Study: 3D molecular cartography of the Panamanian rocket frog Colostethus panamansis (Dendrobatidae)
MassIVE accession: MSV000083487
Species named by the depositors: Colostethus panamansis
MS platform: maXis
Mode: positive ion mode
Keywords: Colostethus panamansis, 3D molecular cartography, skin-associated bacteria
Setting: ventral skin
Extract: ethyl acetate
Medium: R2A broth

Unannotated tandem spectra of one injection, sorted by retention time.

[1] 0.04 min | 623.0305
strong (>30%): 477.9900 540.0071 623.0324
medium (5-30%): 289.9426 331.9537 351.9602 353.9575 393.9709 413.9774 415.9722 455.9881 457.9857 475.9939 541.0068 558.0190
weak (<5%): 269.9376 287.9482 291.9383 373.9633 478.9875

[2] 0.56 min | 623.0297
strong (>30%): 477.9902 540.0054 558.0168 623.0319
medium (5-30%): 289.9438 290.9276 331.9541 351.9608 353.9543 373.9633 393.9696 413.9759 415.9741 455.9861 457.9835 475.9928 541.0098
weak (<5%): 269.9354 287.9467 291.9379 329.9569 559.0190

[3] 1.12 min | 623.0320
strong (>30%): 477.9901 540.0032 558.0165 623.0279
medium (5-30%): 226.9491 245.9321 287.9437 289.9397 331.9518 353.9559 393.9695 413.9679 415.9685 455.9859 457.9830 475.9935 478.9848 541.0052
weak (<5%): 204.9710 242.9255 291.9409 351.9586

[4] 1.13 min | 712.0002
strong (>30%): 226.9506 232.9066 242.9200 300.8933 304.8951 436.8691 644.0137
medium (5-30%): 122.9245 243.9320 258.8981 288.9163 290.9252 316.8676 322.8824 362.9355 368.8828 372.8741 378.8988 430.9182 442.8190 498.8824 645.0126

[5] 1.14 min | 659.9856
strong (>30%): 122.9233 180.8918 226.9514 242.9232 248.8814 258.8987 316.8699 320.8669 378.8956
medium (5-30%): 106.9499 174.9432 190.9092 207.0492 236.9077 275.8804 288.9167 304.8943 322.8212 430.9151 436.8574 446.8890 452.8416

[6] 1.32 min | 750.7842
strong (>30%): 122.9237 242.9261 258.8990 274.8734
medium (5-30%): 106.9509 124.9227 174.9365 190.9104 206.8846 226.9500 259.9006 260.8977 276.8706 326.8869 378.9016 394.8730 410.8477 462.8594
weak (<5%): 342.8596

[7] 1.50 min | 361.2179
strong (>30%): 118.0862 185.0906 244.1407
medium (5-30%): 127.0406 129.0589 157.0942 186.0920 214.1305 226.1297 227.1138 245.1467
weak (<5%): 98.0574 197.0980

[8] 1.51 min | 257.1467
strong (>30%): 140.0680
medium (5-30%): 110.0696 141.0699 155.0811 199.1077
weak (<5%): 96.0788 181.0932

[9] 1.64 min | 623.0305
strong (>30%): 477.9894 540.0063 623.0312
medium (5-30%): 289.9435 331.9541 351.9580 393.9697 413.9774 415.9715 455.9865 457.9820 475.9915 541.0043 558.0170
weak (<5%): 269.9398 291.9381 311.9499 329.9572 349.9652 353.9547 365.1059 559.0205

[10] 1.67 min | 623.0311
strong (>30%): 540.0059 558.0179 623.0326
medium (5-30%): 289.9422 331.9540 351.9622 353.9542 393.9714 413.9756 415.9730 455.9884 475.9940 477.9885 541.0104
weak (<5%): 125.9902 269.9351 291.9371 311.9487 329.9580 457.9833 478.9920 559.0162

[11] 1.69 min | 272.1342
strong (>30%): 153.0650 195.0756 213.0867
medium (5-30%): 125.0705 126.0745 141.1021 154.0710 167.0841 196.0825 214.0889 255.1060 272.1381
weak (<5%): 97.0746 230.1206

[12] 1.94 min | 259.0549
strong (>30%): 127.0320 202.0710
medium (5-30%): 110.0706 115.0313 128.0742 132.0581 139.0307 141.0959 156.0740 160.0447 161.1305 168.0794 178.0444 190.0686 196.0448 201.0547 203.0709 206.0650 207.0710 219.0740 220.0866 221.0786

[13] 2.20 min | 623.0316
strong (>30%): 477.9894 540.0057 558.0161 623.0312
medium (5-30%): 289.9438 331.9535 351.9594 353.9558 393.9708 413.9749 415.9731 455.9880 457.9816 475.9935 541.0090
weak (<5%): 290.9276 291.9401 352.9463 373.9653 478.9908 559.0192

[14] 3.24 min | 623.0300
strong (>30%): 540.0062 623.0310
medium (5-30%): 289.9416 331.9537 351.9598 393.9703 413.9768 415.9720 455.9874 457.9879 475.9940 477.9894 541.0071 558.0172
weak (<5%): 311.9492 329.9567 373.9629

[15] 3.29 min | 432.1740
strong (>30%): 173.0553 189.0858
medium (5-30%): 126.0555 145.0608 190.0897 199.0719 216.0993 244.0942 258.1568
weak (<5%): 99.0585 110.0706 155.0472 157.1024 218.0930 286.1662 328.1560 388.1899

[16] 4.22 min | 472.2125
strong (>30%): 472.2159
medium (5-30%): 112.0889 115.0901 148.0599 169.1031 170.0425 181.0924 182.0679 187.0757 197.1044 209.0913 213.0876 240.1474 251.1145 268.1421 286.1382 297.1659 326.1421 343.1653 344.1682 438.1577 455.1814

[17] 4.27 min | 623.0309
strong (>30%): 477.9888 540.0060 623.0325
medium (5-30%): 289.9431 331.9539 351.9605 393.9704 413.9763 415.9719 455.9853 457.9836 475.9946 541.0073 558.0165
weak (<5%): 125.9913 269.9372 290.9270 291.9367 311.9465 329.9559 395.9691 478.9880

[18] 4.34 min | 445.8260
strong (>30%): 153.0402
medium (5-30%): 249.8737 267.8846 285.8962 365.8549

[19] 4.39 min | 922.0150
strong (>30%): 922.0109
medium (5-30%): 270.9255 350.8946 430.8586 528.8275
weak (<5%): 191.0310 218.9458 238.1537 285.1243 325.1211 332.8835 332.9341 335.1241 352.9103 355.9697 368.9087 432.8811

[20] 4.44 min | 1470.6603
strong (>30%): 196.9608 294.9359 392.9141 490.8913 588.8687 686.8519 784.8181
medium (5-30%): 98.9834 198.9648 251.0172 348.9976 492.8943 786.8204 882.7979 980.7817 1176.7081
weak (<5%): 446.9800 1274.7206

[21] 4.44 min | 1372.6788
strong (>30%): 196.9614 294.9380 392.9134 490.8950 588.8698
medium (5-30%): 98.9823 153.0385 198.9614 446.9753 492.8892 590.8779 686.8364 686.8607 784.8168 882.7928
weak (<5%): 295.9433 404.2181 585.7791 688.8617

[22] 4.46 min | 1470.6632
strong (>30%): 196.9607 294.9380 392.9164 490.8917 588.8708
medium (5-30%): 153.0435 590.8699 686.8384 784.8249 882.7941 980.7768 1274.7087
weak (<5%): 251.0205 492.8932 1176.7472

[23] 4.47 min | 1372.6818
strong (>30%): 196.9618 294.9391 392.9144 490.8903 588.8632
medium (5-30%): 98.9859 116.9958 296.9484 686.8467 784.8196 882.7903
weak (<5%): 153.0437

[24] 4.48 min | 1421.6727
strong (>30%): 196.9591 294.9362 392.9158 490.8887 588.8708
medium (5-30%): 251.0186 348.9907 446.9734 641.7883 686.8509 784.8295 882.8025 980.7520 980.7884 1078.7534 1176.7119
weak (<5%): 786.8248

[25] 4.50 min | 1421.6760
strong (>30%): 196.9618 294.9388 392.9136 490.8901 588.8577
medium (5-30%): 98.9851 153.0405 348.9873 492.8932 528.8359 588.8105 590.8741 686.8359 784.8233 882.7930 882.8268 980.7717 1078.7720
weak (<5%): 394.9162 688.8436 1372.7068

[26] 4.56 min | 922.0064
strong (>30%): 430.8668 922.0072
medium (5-30%): 332.8914 350.8967
weak (<5%): 136.9382 234.9137 235.9548 270.9297 339.6540 430.8105 434.8458 445.8259 456.2092 888.4527

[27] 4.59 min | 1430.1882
strong (>30%): 196.9613 294.9347 392.9186
medium (5-30%): 98.9822 390.1433 409.9311 446.9642 490.8940 507.9126 588.8723 595.8364 605.9089 610.8586 610.9645 648.8034 686.8397 710.8044 801.8373 806.8058 899.8204 997.7874 1095.7706

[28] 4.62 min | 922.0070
strong (>30%): 430.8620 922.0087
medium (5-30%): 332.8843 350.8936 416.8557 435.8964 528.8594
weak (<5%): 163.0840 234.9091 333.9361 354.8815 361.9258 368.9065 436.8732 452.7921 456.9273 577.1718 677.9760 789.9944 797.1840

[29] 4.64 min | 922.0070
strong (>30%): 430.8604 922.0145
medium (5-30%): 185.0947 196.9627 350.8878 381.1459 416.8639 434.8500 528.8613
weak (<5%): 332.0757 332.8855 433.8936 433.9467 445.8217 450.8643

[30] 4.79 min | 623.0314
strong (>30%): 477.9890 540.0058 558.0169 623.0315
medium (5-30%): 269.9372 289.9437 290.9259 331.9532 351.9595 353.9571 393.9702 395.9646 413.9768 415.9735 455.9874 457.9801 475.9924 541.0093
weak (<5%): 291.9376 329.9575 373.9656 478.9875

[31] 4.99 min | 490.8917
strong (>30%): 98.9831 196.9615
medium (5-30%): 129.1085 237.0099 246.1075 268.1556 294.9443 321.1530

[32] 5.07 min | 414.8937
strong (>30%): 120.9653
medium (5-30%): 110.0610 116.0724 129.0606 138.9750 149.0643 173.0983 173.1269 196.0703 216.0841 218.9270 224.0645 236.9416 237.1028 240.1068 254.2820 254.9493 256.9414 301.0811 314.0842 318.8953 336.9111

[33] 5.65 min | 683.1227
strong (>30%): 127.0384 225.0143 243.0240
medium (5-30%): 115.0516 116.9936 128.0406 183.0036 186.0349 207.0103 212.0555 213.9223 226.0212 244.0377 258.1881 261.0358 405.0798 406.0798 423.0958 470.9919 503.9199 517.0191 622.0402

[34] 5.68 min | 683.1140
strong (>30%): 127.0365 225.0133 243.0274
medium (5-30%): 98.9835 116.9950 127.1088 207.0029 244.0255 405.0785 457.9997 622.0288
weak (<5%): 126.9368 190.0509 238.9715 272.9131 291.9146 446.2245 491.0352

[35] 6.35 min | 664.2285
strong (>30%): 102.0548 148.0589 195.0780 231.0986 241.0820 259.0926 388.1365
medium (5-30%): 129.0671 185.0344 213.0853 232.0989 242.0833 260.0845 277.1096 306.1028 352.1129 370.1234 371.1259 406.1434 499.1825 517.1923 622.0345

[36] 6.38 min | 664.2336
strong (>30%): 231.0970 241.0812 259.0912
medium (5-30%): 102.0545 148.0598 167.0811 168.0670 195.0759 213.0829 260.0936 277.1051 306.1125 324.1097 342.1276 352.1115 370.1299 371.1251 388.1357 389.1326 463.1420 517.1713 622.0220

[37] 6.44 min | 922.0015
strong (>30%): 922.0142
medium (5-30%): 152.0634 186.0699 197.1292 242.0692 247.9395 248.0208 321.1677 357.2189 406.7957 416.7876 438.4998 534.9510 554.8866 588.4648 607.8651 637.0905 643.8311 644.9029 677.9711 745.2073

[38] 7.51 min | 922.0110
strong (>30%): 922.0200
medium (5-30%): 120.0832 126.0555 166.0797 188.0532 202.1257 319.0380 326.9717 403.8816 416.8042 421.9536 479.2088 515.7834 528.2377 567.0574

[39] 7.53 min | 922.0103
strong (>30%): 922.0114
medium (5-30%): 120.0816 166.0871 232.1172 370.0490 405.9890 463.0167 519.9259 592.1197 669.0264 697.8425 790.0124

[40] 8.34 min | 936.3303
strong (>30%): 241.0817 259.0912 352.1131 370.1253 388.1360 499.1649 517.1752 646.2188 775.2571 936.3348
medium (5-30%): 162.0747 195.0763 231.0976 273.1066 291.1194 342.1351 389.1408 402.1506 420.1642 471.1732 628.2081 776.2670

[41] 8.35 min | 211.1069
strong (>30%): 114.0550 125.0706 211.1057
medium (5-30%): 98.0632 110.0706 110.0945 115.0572 124.0970 133.0645 139.0057 139.0888 141.0653 146.0605 150.1041 152.0875 153.0672 164.0672 165.0181 165.1071 166.9443 191.1172 202.9686

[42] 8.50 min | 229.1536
strong (>30%): 181.0934 229.1538
medium (5-30%): 112.1073 113.1124 114.0906 125.0680 132.1014 133.0600 137.1057 141.1029 147.0940 165.1416 169.1044 173.1143 182.0961 183.1409 184.1063 186.1140 191.1227 209.0895 227.1044
weak (<5%): 123.0816

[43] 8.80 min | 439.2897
strong (>30%): 183.1487 211.1439 229.1547 326.2058
medium (5-30%): 98.0597 116.0694 120.0802 166.0560 173.0907 184.1500 197.1260 212.1460 215.1348 230.1566 245.1838 266.1119 279.1431 324.2307 327.2084 437.2356 439.2934
weak (<5%): 188.0752

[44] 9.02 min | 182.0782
strong (>30%): 125.0709
medium (5-30%): 95.0461 97.0733 98.0574 103.0518 104.0606 107.0470 108.0696 111.0524 112.1108 114.0551 121.0691 122.0816 135.0865 136.0972 137.0613 153.1042 154.1004 158.9770
weak (<5%): 99.0655 110.0988 135.1243

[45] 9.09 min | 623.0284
strong (>30%): 540.0065 623.0328
medium (5-30%): 289.9423 331.9526 351.9579 393.9695 413.9766 415.9727 455.9886 457.9860 475.9925 477.9897 541.0060 558.0173
weak (<5%): 269.9363 291.9375 353.9550

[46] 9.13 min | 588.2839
strong (>30%): 199.1082 227.1025 231.0965 346.1619 347.1619
medium (5-30%): 137.0809 165.0550 183.1134 197.1264 200.1029 211.1122 213.0867 217.1181 228.1004 233.1294 247.1090 249.1087 261.1225 283.1226 312.1560 328.1478 558.0052

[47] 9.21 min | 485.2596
strong (>30%): 197.1273 243.1337 245.1274
medium (5-30%): 120.0802 129.0669 132.1007 198.1314 217.1351 225.1205 244.1385 246.1318
weak (<5%): 153.0643 253.1149

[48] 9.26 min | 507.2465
strong (>30%): 265.1150
medium (5-30%): 152.0288 266.1182 267.1297 283.1280
weak (<5%): 197.1382

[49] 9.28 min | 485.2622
strong (>30%): 132.1015 197.1280 243.1333 245.1285
medium (5-30%): 141.0658 198.1315 225.1237 244.1378
weak (<5%): 154.0739

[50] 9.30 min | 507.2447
strong (>30%): 265.1143
medium (5-30%): 96.0478 111.0195 129.0997 171.0754 175.0300 187.1049 208.0941 221.0226 249.0836 256.0887 266.1118 267.1396 268.1230 281.1213 283.1251 293.1335 324.2297 342.2069 379.1929 504.2372 505.2034

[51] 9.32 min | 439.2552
strong (>30%): 116.0694 183.1115
medium (5-30%): 147.0564 162.0229 184.1089 197.1286 211.1087 211.1440 212.1215 225.1259 229.1600 236.0677 345.1615 439.2572
weak (<5%): 178.0811 213.1258 226.1189 229.1353 232.0626 247.0207 280.1338 310.0882

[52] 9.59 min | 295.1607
strong (>30%): 182.0775
medium (5-30%): 120.0771 135.0699 138.0926 147.0324 151.1040 152.0433 164.0531 166.0840 177.0115 177.1035 180.0436 183.0906 189.0975 196.0916 203.1175 204.0415 221.1594 233.0472 248.0516 257.1434 260.0403

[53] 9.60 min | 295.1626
strong (>30%): 182.0765 295.1602
medium (5-30%): 112.1086 116.0760 124.0494 141.0634 149.1081 152.0383 154.0803 163.0851 164.0728 167.0406 183.0820 184.0844 196.0939 207.1125 221.1702 233.0966 241.0211 249.1529 254.1322 278.0425

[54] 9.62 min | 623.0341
strong (>30%): 540.0040 623.0302
medium (5-30%): 289.9407 331.9529 351.9603 393.9715 413.9757 415.9726 455.9877 457.9867 475.9925 477.9883 478.9843 541.0065 558.0141
weak (<5%): 352.9403 395.9684 414.9696

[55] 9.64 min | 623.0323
strong (>30%): 477.9888 540.0051 623.0308
medium (5-30%): 331.9518 351.9590 393.9699 413.9767 415.9714 455.9880 475.9927 478.9875 541.0074 558.0139
weak (<5%): 289.9426 290.9277 353.9528 373.9612 457.9838

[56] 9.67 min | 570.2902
strong (>30%): 263.1406 360.1914
medium (5-30%): 183.1130 264.1460 265.1858 295.1627 296.1647 361.1926
weak (<5%): 196.1027 225.1235

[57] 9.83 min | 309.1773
strong (>30%): 196.0937 309.1768
medium (5-30%): 142.1251 149.1141 154.0803 197.1025 263.1621
weak (<5%): 133.0334 157.0969

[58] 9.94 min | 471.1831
strong (>30%): 195.0587 281.0985 299.1083 367.1344 471.1815
medium (5-30%): 132.1027 136.0830 141.0991 196.0782 197.1283 209.0536 213.0733 235.1460 262.0981 269.1857 282.1027 324.0796 325.3316 347.2206 368.1418 385.1392 386.1407

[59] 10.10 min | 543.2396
strong (>30%): 267.1234 299.1081 353.1550 439.1917 543.2421
medium (5-30%): 170.0638 192.0599 195.0641 203.0977 213.0707 231.0379 268.1329 276.1237 276.1513 281.1017 288.0697 339.0175 354.1592 367.1430 385.1398 471.1790 486.3191

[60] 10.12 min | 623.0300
strong (>30%): 477.9893 540.0066 558.0151 623.0322
medium (5-30%): 289.9424 331.9516 351.9592 353.9524 373.9644 393.9705 413.9757 415.9738 455.9861 457.9813 475.9937 478.9909 541.0073 559.0164
weak (<5%): 269.9341 291.9424 329.9564 395.9648

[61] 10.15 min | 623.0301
strong (>30%): 477.9885 540.0056 623.0317
medium (5-30%): 289.9419 331.9522 351.9584 353.9578 393.9721 413.9785 415.9763 455.9869 475.9922 541.0099 558.0139
weak (<5%): 125.9909 329.9595 333.9459 373.9642 391.9737 395.9661 457.9828 559.0196

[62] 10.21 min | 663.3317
strong (>30%): 343.1610
medium (5-30%): 188.0668 196.0927 344.1655

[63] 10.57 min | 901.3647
strong (>30%): 901.3656
medium (5-30%): 155.0728 281.1005 294.1770 453.1715 471.1740 560.2280
weak (<5%): 127.0852 178.0128 304.9732 315.0399 367.1302 497.1440 501.0892 507.2806 539.1892 608.8466 625.2516 711.2897 729.3018 797.3202 871.0913
